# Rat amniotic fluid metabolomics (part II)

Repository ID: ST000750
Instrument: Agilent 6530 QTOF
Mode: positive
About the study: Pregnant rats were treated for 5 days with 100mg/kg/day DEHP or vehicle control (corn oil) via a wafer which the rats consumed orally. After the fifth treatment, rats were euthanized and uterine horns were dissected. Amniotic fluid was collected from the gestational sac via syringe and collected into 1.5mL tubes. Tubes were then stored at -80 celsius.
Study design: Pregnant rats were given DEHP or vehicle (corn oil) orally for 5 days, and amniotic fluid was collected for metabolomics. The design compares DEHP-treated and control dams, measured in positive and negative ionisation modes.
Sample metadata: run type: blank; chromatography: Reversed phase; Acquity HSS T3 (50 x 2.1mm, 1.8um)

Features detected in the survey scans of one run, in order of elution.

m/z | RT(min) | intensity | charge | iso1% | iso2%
141.006 | 0.47 | 4.1e3 | - | - | -
188.919 | 0.47 | 6.0e3 | - | - | -
143.998 | 0.48 | 9.8e3 | - | - | -
81.521 | 0.48 | 5.8e3 | - | - | -
318.877 | 0.48 | 4.3e3 | - | - | -
229.943 | 0.48 | 4.1e3 | - | - | -
432.859 | 0.48 | 4.0e3 | - | - | -
130.967 | 0.49 | 1.1e4 | - | - | -
68.983 | 0.49 | 9.6e3 | - | - | -
474.835 | 0.49 | 8.9e3 | - | - | -
213.967 | 0.49 | 4.5e3 | - | - | -
171.992 | 0.49 | 4.5e3 | - | - | -
118.499 | 0.49 | 4.1e3 | - | - | -
302.899 | 0.49 | 3.9e3 | - | - | -
202.933 | 0.49 | 3.8e3 | - | - | -
160.994 | 0.49 | 3.7e3 | - | - | -
458.856 | 0.50 | 2.7e4 | 1 | 25 | 20
128.017 | 0.50 | 1.7e4 | 1 | 15 | -
117.998 | 0.50 | 1.7e4 | - | - | -
97.485 | 0.50 | 1.3e4 | - | - | -
114.988 | 0.50 | 1.0e4 | - | - | -
88.953 | 0.50 | 9.3e3 | - | - | -
142.034 | 0.50 | 8.0e3 | - | - | -
218.912 | 0.50 | 7.6e3 | - | - | -
105.474 | 0.50 | 6.9e3 | - | - | -
369.925 | 0.50 | 6.2e3 | - | - | -
588.818 | 0.50 | 6.0e3 | - | - | -
156.014 | 0.50 | 4.4e3 | - | - | -
385.911 | 0.50 | 3.8e3 | - | - | -
280.994 | 0.50 | 3.5e3 | - | - | -
312.922 | 0.51 | 2.1e4 | - | - | -
442.879 | 0.51 | 2.0e4 | 1 | 34 | 43
398.907 | 0.51 | 1.5e4 | - | - | -
66.019 | 0.51 | 1.2e4 | - | - | -
266.017 | 0.51 | 1.2e4 | - | - | -
184.962 | 0.51 | 1.1e4 | - | - | -
267.014 | 0.51 | 1.1e4 | - | - | -
414.885 | 0.51 | 1.0e4 | 1 | 42 | -
183.964 | 0.51 | 9.9e3 | - | - | -
572.836 | 0.51 | 9.8e3 | 1 | 51 | 41
